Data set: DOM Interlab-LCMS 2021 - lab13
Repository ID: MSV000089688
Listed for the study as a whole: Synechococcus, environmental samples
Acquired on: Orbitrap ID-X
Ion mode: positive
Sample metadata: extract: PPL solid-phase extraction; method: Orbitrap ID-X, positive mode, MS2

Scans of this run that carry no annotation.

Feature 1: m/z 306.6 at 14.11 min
M/Z	norm. int.
306.6	999
110.2	368
306.5	152
173.5	151
124.2	126
246.5	112
306.5	85
306.5	54
274.5	40
88.7	28
83.9	27
76.6	25
240.5	25
125.1	23
80.8	23
192.1	23
63.0	23
114.2	23

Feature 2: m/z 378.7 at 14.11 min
M/Z	norm. int.
338.7	999
89.1	326
173.5	284
151.2	272
321.6	226
83.2	198
97.2	179
95.2	149
195.3	140
81.2	130
69.1	127
133.2	108
347.7	108
85.2	106
111.2	105
71.2	95
303.6	88
135.3	86

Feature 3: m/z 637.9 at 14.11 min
M/Z	norm. int.
579.8	999
637.9	929
550.8	596
551.8	496
503.7	385
491.7	235
535.8	171
638.1	150
533.8	104
593.9	99
146.8	80
173.5	79
146.9	67
506.8	67
621.9	64
566.8	63
492.7	61
502.7	59

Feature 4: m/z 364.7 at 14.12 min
M/Z	norm. int.
89.1	999
151.2	920
347.7	399
133.2	300
71.2	265
85.2	185
130.2	144
348.7	105
107.2	48
152.3	46
90.2	36
83.2	26
285.6	25
97.2	21

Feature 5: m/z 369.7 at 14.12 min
M/Z	norm. int.
369.7	999
369.8	259
86.1	88
103.2	48
324.6	47
369.8	35
85.2	30
310.6	26
309.6	22
369.7	14
173.5	13
173.5	13
369.7	12
110.1	7
250.9	6

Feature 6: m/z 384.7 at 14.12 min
M/Z	norm. int.
338.7	999
339.7	269
321.6	225
97.2	167
303.6	140
83.2	130
69.1	117
95.2	92
81.2	86
135.3	82
71.2	75
111.2	74
109.2	68
128.2	66
149.3	65
121.2	65
114.2	58
85.2	51

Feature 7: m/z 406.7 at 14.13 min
M/Z	norm. int.
406.7	999
360.7	484
173.5	126
375.7	104
173.5	100
89.1	84
361.7	71
406.8	62
239.4	60
81.2	48
85.2	45
159.0	39
195.3	39
114.8	36
71.1	32
122.9	30
68.7	30
276.5	30

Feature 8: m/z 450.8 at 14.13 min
M/Z	norm. int.
263.5	999
295.6	690
401.7	479
245.5	461
450.8	214
95.2	212
109.2	205
81.2	200
133.2	181
83.2	179
97.2	150
123.2	146
119.2	143
402.7	139
264.5	132
161.3	129
311.4	128
135.3	121

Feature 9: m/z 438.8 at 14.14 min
M/Z	norm. int.
239.4	999
89.1	507
133.2	438
240.4	81
177.3	74
130.2	57
421.8	55
151.2	49
195.3	41
173.5	38
134.2	21
90.2	20

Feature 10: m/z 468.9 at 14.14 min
M/Z	norm. int.
283.5	999
89.1	692
133.2	535
177.3	181
284.5	135
239.4	109
451.8	100
173.5	57
468.9	50
195.3	36
130.2	34
71.2	33
452.8	31
90.2	25

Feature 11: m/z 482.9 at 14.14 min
M/Z	norm. int.
283.5	999
89.1	588
133.2	485
177.3	155
284.5	131
130.2	70
465.8	64
482.9	53
239.4	50
195.3	43
466.8	24
173.5	21

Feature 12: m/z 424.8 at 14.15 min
M/Z	norm. int.
239.4	999
89.1	612
133.2	519
343.5	219
195.3	104
407.7	90
173.5	81
177.3	80
240.4	75
361.6	43
151.2	34
424.6	34
393.7	30
71.2	26
69.1	21
87.1	21

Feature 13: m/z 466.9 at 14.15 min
M/Z	norm. int.
449.8	999
89.1	969
71.2	809
239.4	668
85.2	635
271.5	543
315.6	465
103.2	387
257.5	327
133.2	324
346.7	295
406.7	248
450.8	241
131.2	191
466.8	165
87.2	156
466.8	156
97.2	145

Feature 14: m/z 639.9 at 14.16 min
M/Z	norm. int.
283.5	999
173.5	523
553.8	313
536.8	140
622.9	95
580.8	95
596.9	88
311.6	83
581.8	77
552.8	71
554.8	65
513.9	64
509.8	61
284.5	60
504.7	59
508.8	58
380.1	52
562.8	43

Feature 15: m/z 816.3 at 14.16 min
M/Z	norm. int.
590.1	999
591.1	668
816.3	423
173.5	185
577.8	122
146.8	121
745.9	116
146.9	115
536.2	113
229.2	99
490.5	98
210.3	96
146.8	96
197.9	95
165.7	88
340.4	85
241.6	84
205.6	82

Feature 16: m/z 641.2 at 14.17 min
M/Z	norm. int.
283.5	999
641.2	442
173.5	222
284.5	150
173.5	125
581.8	43
137.2	40
553.8	38
150.0	36
640.9	35
275.9	32
466.4	31
129.6	30
583.0	30
258.3	30
95.2	30
160.6	29
165.1	29

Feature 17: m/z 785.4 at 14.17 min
M/Z	norm. int.
309.6	999
173.5	476
310.6	161
785.4	131
285.5	68
548.7	61
420.0	61
282.6	53
324.8	51
313.6	48
251.7	48
133.2	48
177.3	48
89.1	47
237.9	46
234.4	42
200.7	42
189.4	41

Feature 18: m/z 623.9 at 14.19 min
M/Z	norm. int.
623.9	999
545.8	659
605.9	372
546.8	265
573.8	201
606.9	175
574.8	83
564.8	63
535.8	47
173.5	46
536.8	40
503.7	37
563.8	31
476.7	27
591.8	26
459.7	24
504.7	23
485.7	22

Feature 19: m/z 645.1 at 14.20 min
M/Z	norm. int.
89.1	999
133.2	972
459.7	927
645.1	646
173.5	383
177.3	292
585.8	262
613.9	224
460.7	208
537.8	113
627.9	112
87.1	86
629.1	68
134.2	66
415.7	64
586.8	61
130.2	58
221.4	58

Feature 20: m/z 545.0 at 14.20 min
M/Z	norm. int.
309.5	999
277.5	985
109.2	595
291.5	362
187.3	352
203.3	316
125.2	283
323.6	279
127.2	259
278.5	238
95.2	230
310.6	220
135.3	198
81.2	193
259.5	178
173.3	154
395.7	71
146.9	69

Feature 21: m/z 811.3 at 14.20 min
M/Z	norm. int.
313.6	999
311.6	697
550.0	544
551.0	421
312.6	251
314.6	231
539.8	153
173.5	127
537.8	97
237.5	94
173.5	90
538.8	81
540.8	80
219.4	58
465.7	52
95.2	51
239.5	47
313.6	38

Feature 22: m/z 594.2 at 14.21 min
M/Z	norm. int.
310.6	999
594.2	471
309.6	299
327.7	290
311.6	223
328.7	86
173.5	48
173.5	30
594.0	27
282.6	22

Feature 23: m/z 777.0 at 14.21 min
M/Z	norm. int.
355.4	999
299.4	772
356.4	680
371.5	551
359.4	460
285.3	408
372.5	364
357.4	363
300.4	356
360.4	338
223.3	322
114.2	297
429.5	227
225.3	216
373.5	190
286.3	188
446.6	183
445.6	168

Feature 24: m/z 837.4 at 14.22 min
M/Z	norm. int.
313.6	999
173.5	739
173.5	672
583.8	665
337.6	582
576.1	497
577.1	493
581.8	469
314.6	283
263.5	254
338.6	199
539.8	159
696.2	149
558.1	136
311.3	126
256.9	123
145.9	121
274.8	119

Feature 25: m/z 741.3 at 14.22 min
M/Z	norm. int.
309.6	999
310.6	222
133.2	135
741.3	101
146.9	63
89.1	60
299.4	58
146.9	56
467.8	54
109.2	54
142.0	50
329.6	50
559.2	48
309.6	48
94.7	47
133.5	47
168.5	46
192.0	46

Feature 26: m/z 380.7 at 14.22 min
M/Z	norm. int.
195.3	999
89.1	538
133.2	309
173.5	102
196.3	87
151.2	86
173.5	82
363.7	80
177.3	65
107.2	56
71.2	48
130.2	32
339.6	28
339.7	28
256.6	26
219.5	25
296.8	25
261.4	24

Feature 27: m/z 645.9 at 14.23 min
M/Z	norm. int.
645.9	999
585.8	110
89.1	108
133.2	102
613.9	99
173.5	91
586.8	67
646.1	60
460.7	55
646.1	55
537.8	51
614.9	35
459.7	27
177.3	26
645.8	25
134.2	23
628.9	19
627.9	19

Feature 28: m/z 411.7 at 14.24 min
M/Z	norm. int.
411.7	999
173.5	298
89.1	92
393.7	73
195.3	66
95.2	64
135.3	52
109.2	52
81.2	49
375.7	47
361.7	46
155.9	46
87.1	44
94.7	42
393.5	41
133.2	40
66.1	39
75.9	38

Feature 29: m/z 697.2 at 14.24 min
M/Z	norm. int.
309.6	999
310.6	260
173.5	189
173.5	126
697.2	83
133.2	82
680.2	66
89.1	62
697.3	58
311.6	45
681.2	36
309.6	33
515.3	29
302.1	28
318.0	27
111.0	26
101.0	25
213.6	24

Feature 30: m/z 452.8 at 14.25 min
M/Z	norm. int.
239.4	999
89.1	814
133.2	550
173.5	484
283.5	193
177.3	183
240.4	150
241.4	149
101.2	144
123.2	112
69.1	101
71.2	88
195.3	83
437.8	76
151.2	75
394.7	74
87.1	72
234.3	68

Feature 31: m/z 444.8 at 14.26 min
M/Z	norm. int.
444.8	999
141.2	150
95.2	131
173.5	122
146.8	112
363.6	85
109.2	77
377.7	72
159.3	72
146.8	71
121.2	71
335.6	70
161.3	65
146.9	65
372.9	65
403.5	62
122.0	62
369.7	60

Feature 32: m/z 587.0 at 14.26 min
M/Z	norm. int.
155.2	999
89.1	771
133.2	610
173.5	578
309.5	493
211.3	435
277.5	370
371.6	347
173.5	333
109.2	222
587.0	214
373.6	211
137.2	191
177.3	189
121.2	182
95.2	174
134.2	164
573.8	146

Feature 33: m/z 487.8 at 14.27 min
M/Z	norm. int.
487.8	999
173.5	134
487.8	79
81.2	50
447.8	42
125.2	39
487.7	34
109.2	31
89.1	29
95.2	26
97.2	24
163.2	24
133.2	24
327.6	22
415.0	22
173.5	22
72.3	22
323.2	22

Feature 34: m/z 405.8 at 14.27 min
M/Z	norm. int.
71.2	999
85.2	617
103.2	440
271.5	408
360.7	373
173.5	364
69.1	333
87.2	282
97.2	172
329.6	165
111.2	127
195.3	124
89.1	122
405.8	108
173.5	101
405.7	94
213.4	94
169.4	81

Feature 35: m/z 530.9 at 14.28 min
M/Z	norm. int.
211.3	999
155.2	768
271.5	530
285.5	474
179.3	434
309.5	433
277.5	387
217.4	274
235.4	239
229.4	210
212.3	191
253.5	174
137.2	167
95.2	166
109.2	156
173.5	154
81.1	96
123.2	92

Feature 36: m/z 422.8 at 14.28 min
M/Z	norm. int.
405.8	999
71.2	934
271.5	893
85.2	689
195.3	559
103.2	531
89.1	344
329.6	264
87.2	255
406.8	235
69.1	203
133.2	192
173.5	152
97.2	147
272.5	127
99.2	126
111.2	96
213.4	85

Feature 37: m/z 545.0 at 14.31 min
M/Z	norm. int.
310.6	999
173.5	785
278.5	681
185.3	583
277.5	538
309.5	515
153.2	469
292.5	303
324.6	277
203.3	276
364.6	208
121.2	186
109.2	186
97.2	178
396.7	177
95.2	176
291.5	175
519.4	112

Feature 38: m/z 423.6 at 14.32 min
M/Z	norm. int.
423.6	999
406.8	285
239.4	240
71.2	188
89.1	131
85.2	125
133.2	116
272.5	101
195.3	89
423.7	71
103.2	57
72.2	51
228.5	45
423.6	42
173.5	41
423.8	39
111.2	38
286.6	35

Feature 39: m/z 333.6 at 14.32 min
M/Z	norm. int.
333.6	999
173.5	352
151.2	133
315.6	121
89.1	119
333.7	119
333.5	70
333.5	60
102.5	52
81.9	52
67.7	48
172.1	48
96.9	44
59.5	43
78.8	42
76.6	41

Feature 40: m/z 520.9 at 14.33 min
M/Z	norm. int.
309.6	999
310.6	312
520.9	220
521.1	66
283.5	53
503.9	50
89.1	50
133.2	47
109.2	44
173.5	44
520.9	42
520.8	42
146.8	40
504.9	37
83.2	35
205.6	31
88.4	30
295.4	29

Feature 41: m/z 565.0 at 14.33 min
M/Z	norm. int.
309.6	999
282.6	773
310.6	696
309.6	308
310.6	278
565.0	254
327.7	245
299.6	234
281.6	211
173.5	148
547.8	114
173.5	100
133.2	44
548.0	38
496.3	32
166.6	31
89.1	30
164.7	30

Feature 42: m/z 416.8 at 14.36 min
M/Z	norm. int.
210.4	999
304.5	783
287.5	767
360.6	368
219.4	196
147.2	180
133.2	149
305.5	140
416.8	135
107.2	133
173.5	102
211.4	98
288.5	96
361.7	87
163.3	65
269.5	54
187.3	36
173.3	29

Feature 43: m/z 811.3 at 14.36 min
M/Z	norm. int.
313.6	999
311.6	717
550.0	627
551.0	437
173.5	401
314.6	288
312.6	214
539.8	135
237.5	77
95.2	76
540.8	75
537.8	74
109.2	62
239.5	58
538.8	49
135.3	48
351.6	47
191.2	44

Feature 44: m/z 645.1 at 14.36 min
M/Z	norm. int.
89.1	999
133.2	809
459.7	712
645.1	441
177.3	330
460.7	156
87.1	80
173.5	69
90.2	66
628.1	54
371.6	51
109.2	51
415.7	50
130.2	48
146.9	43
645.1	42
629.1	42
239.4	41

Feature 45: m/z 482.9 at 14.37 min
M/Z	norm. int.
283.5	999
89.1	721
133.2	604
177.3	182
284.5	137
130.2	69
239.4	60
482.9	59
173.5	57
465.8	56
195.3	43
134.2	32
90.2	32
482.8	26
87.1	21
71.2	21

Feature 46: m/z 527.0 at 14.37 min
M/Z	norm. int.
327.5	999
133.2	749
89.1	725
328.5	187
177.3	181
527.0	123
173.5	61
134.2	57
283.5	55
509.9	53
221.4	49
239.4	47
130.2	39
90.2	38
510.9	28
178.3	23

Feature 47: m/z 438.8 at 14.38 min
M/Z	norm. int.
239.4	999
89.1	442
133.2	404
240.4	92
177.3	69
130.2	55
421.8	49
173.5	48
151.2	38
195.3	34
438.8	27

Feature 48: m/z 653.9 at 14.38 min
M/Z	norm. int.
653.9	999
566.8	985
567.9	424
565.8	198
551.8	181
173.5	178
479.7	168
593.9	155
621.9	122
561.8	105
537.8	101
507.8	87
552.8	75
594.9	64
480.7	60
622.9	55
562.8	44
654.0	38

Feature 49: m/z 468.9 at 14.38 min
M/Z	norm. int.
283.5	999
89.1	635
133.2	474
177.3	158
284.5	128
239.4	98
451.8	92
468.9	47
195.3	40
452.8	36
134.2	25
130.2	24
71.2	21

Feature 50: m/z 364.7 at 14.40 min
M/Z	norm. int.
151.2	999
89.1	738
173.5	306
133.2	188
173.5	98
173.5	82
152.3	80
364.6	76
364.7	69
195.3	58
364.6	57
71.2	50
85.2	47
95.2	47
347.7	46
199.2	43
236.0	42
81.2	41

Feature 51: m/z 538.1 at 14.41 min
M/Z	norm. int.
282.6	999
299.6	338
281.6	336
538.1	313
283.6	208
300.6	75
173.5	46
537.9	31

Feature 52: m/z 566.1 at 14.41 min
M/Z	norm. int.
282.6	999
310.6	990
566.1	546
327.7	350
309.6	338
299.6	320
281.6	319
283.6	205
311.6	192
328.7	89
300.6	75
566.0	35
173.5	29
566.0	25
565.8	22

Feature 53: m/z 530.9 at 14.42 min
M/Z	norm. int.
277.5	999
309.5	928
173.5	740
173.5	470
195.3	453
310.6	334
121.2	303
109.2	277
291.5	270
295.5	251
278.5	231
381.6	231
95.2	227
89.1	217
530.9	213
123.2	205
123.2	196
262.7	175

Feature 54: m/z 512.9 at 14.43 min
M/Z	norm. int.
89.1	999
133.2	843
328.5	548
173.5	425
327.5	321
177.3	220
134.2	173
90.2	125
178.3	121
109.2	119
496.9	106
497.9	99
329.5	98
71.2	85
281.5	76
130.2	70
167.3	66
144.6	64

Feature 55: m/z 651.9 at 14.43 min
M/Z	norm. int.
651.9	999
564.8	902
565.8	381
491.7	138
577.8	58
591.8	52
505.8	50
492.7	47
549.8	46
592.9	39
173.5	28
578.8	24
579.9	21

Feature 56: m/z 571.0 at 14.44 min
M/Z	norm. int.
371.6	999
89.1	912
133.2	785
571.0	273
372.6	252
177.3	212
173.5	103
283.5	65
327.5	57
554.0	44
555.0	40
134.2	36
87.1	33
221.4	31
90.2	30
239.4	22
131.2	21

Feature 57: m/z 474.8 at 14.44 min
M/Z	norm. int.
189.3	999
474.8	117
271.5	96
217.4	91
83.2	91
190.3	86
111.2	82
139.2	82
157.2	80
285.5	80
173.5	77
443.8	54
287.5	54
111.2	54
375.7	48
121.2	47
203.3	47
69.1	43

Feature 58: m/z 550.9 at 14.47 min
M/Z	norm. int.
551.2	999
550.9	254
173.5	250
173.5	174
282.6	167
173.3	166
263.5	114
245.5	107
501.8	101
313.6	88
95.2	77
295.6	71
226.4	68
264.5	64
384.6	64
296.6	63
115.2	62
74.7	61

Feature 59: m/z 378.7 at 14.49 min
M/Z	norm. int.
71.2	999
85.2	632
89.1	309
285.6	226
151.2	195
173.5	159
361.7	126
227.5	103
117.2	100
378.6	83
99.2	71
169.4	69
195.3	69
113.2	62
133.2	55
69.1	48
196.3	47
343.7	35

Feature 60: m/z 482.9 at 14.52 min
M/Z	norm. int.
283.5	999
89.1	660
133.2	551
177.3	152
284.5	124
130.2	68
465.8	67
482.9	52
173.5	46
195.3	43
239.4	39
134.2	39
90.2	33
71.2	20

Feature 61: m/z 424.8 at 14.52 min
M/Z	norm. int.
239.4	999
89.1	601
133.2	443
343.5	420
195.3	96
407.7	87
240.4	65
177.3	64
151.2	60
424.6	49
173.5	46
173.5	34
130.2	26
134.2	26
90.2	22
383.7	22

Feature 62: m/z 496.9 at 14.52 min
M/Z	norm. int.
283.5	999
89.1	819
133.2	571
284.5	483
177.3	151
327.5	112
90.2	99
134.2	97
285.5	91
173.5	74
87.1	67
481.9	64
195.3	53
109.2	46
130.2	45
480.9	45
101.2	41
146.9	39

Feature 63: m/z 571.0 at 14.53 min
M/Z	norm. int.
371.6	999
133.2	806
89.1	804
571.0	289
177.3	253
372.6	202
173.5	104
130.2	90
283.5	58
221.4	54
134.2	53
554.0	47
327.5	45
87.1	41
90.2	29
555.0	27
173.5	22
178.3	22

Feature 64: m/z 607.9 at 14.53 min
M/Z	norm. int.
607.9	999
547.8	266
548.8	126
460.7	27
173.5	26
461.7	26
608.0	25
575.8	14
309.6	12
579.9	11
505.7	11
520.8	10
492.7	9
473.7	8
578.8	7
592.9	7
576.8	6
503.2	6

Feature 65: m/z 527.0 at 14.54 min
M/Z	norm. int.
327.5	999
133.2	695
89.1	653
328.5	218
177.3	176
527.0	154
130.2	84
283.5	57
509.9	49
134.2	45
173.5	41
239.4	35
221.4	33
90.2	32
510.9	27
71.2	22
87.1	22

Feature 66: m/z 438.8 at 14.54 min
M/Z	norm. int.
239.4	999
89.1	526
133.2	418
240.4	84
177.3	64
421.8	51
151.2	48
173.5	37
195.3	35
130.2	25
249.4	22
134.2	21

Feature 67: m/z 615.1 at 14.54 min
M/Z	norm. int.
89.1	999
415.7	876
133.2	806
615.1	329
177.3	249
416.7	172
87.1	53
598.1	51
130.2	46
221.4	44
327.5	42
134.2	38
371.6	33
173.5	32
90.2	32
239.4	26
146.8	25
599.1	24

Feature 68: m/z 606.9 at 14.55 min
M/Z	norm. int.
547.8	999
173.5	451
606.9	356
607.0	147
459.7	98
133.2	88
461.7	88
293.5	63
89.1	54
487.7	53
239.4	52
432.4	51
97.6	48
85.1	46
484.8	45
387.1	45
78.4	44
164.4	44

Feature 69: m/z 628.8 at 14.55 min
M/Z	norm. int.
355.4	999
371.5	752
223.3	432
299.4	338
285.3	330
356.4	307
114.2	280
372.5	235
359.4	194
225.3	158
445.6	142
429.5	138
297.4	106
300.4	73
322.4	66
446.6	63
430.5	62
326.4	61

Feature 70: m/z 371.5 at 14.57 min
M/Z	norm. int.
114.2	999
355.4	620
285.3	508
173.5	402
91.1	309
371.6	227
73.1	204
269.2	155
356.4	138
303.3	135
308.3	107
286.3	106
299.4	105
371.6	87
326.4	66
79.4	49
116.2	46
345.5	43

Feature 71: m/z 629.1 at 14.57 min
M/Z	norm. int.
356.4	999
355.4	907
372.5	587
223.3	543
371.5	512
285.3	494
299.4	337
286.3	272
225.3	220
359.4	208
91.1	204
224.3	181
360.4	175
300.4	171
446.6	137
430.5	135
281.3	126
89.1	123

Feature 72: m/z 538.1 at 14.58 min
M/Z	norm. int.
282.6	999
281.6	354
299.6	303
538.1	296
283.6	226
300.6	72
173.5	46

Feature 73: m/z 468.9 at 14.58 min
M/Z	norm. int.
283.5	999
89.1	723
133.2	548
177.3	170
284.5	140
239.4	102
451.8	100
173.5	79
195.3	46
468.9	37
134.2	36
452.8	35
90.2	23
71.2	22
343.5	22

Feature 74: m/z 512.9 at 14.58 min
M/Z	norm. int.
327.5	999
89.1	975
133.2	845
328.5	226
177.3	189
512.9	138
495.9	102
283.5	96
134.2	55
130.2	47
239.4	45
496.9	45
90.2	41
221.4	37
284.5	28
146.9	26
195.3	26
227.4	24
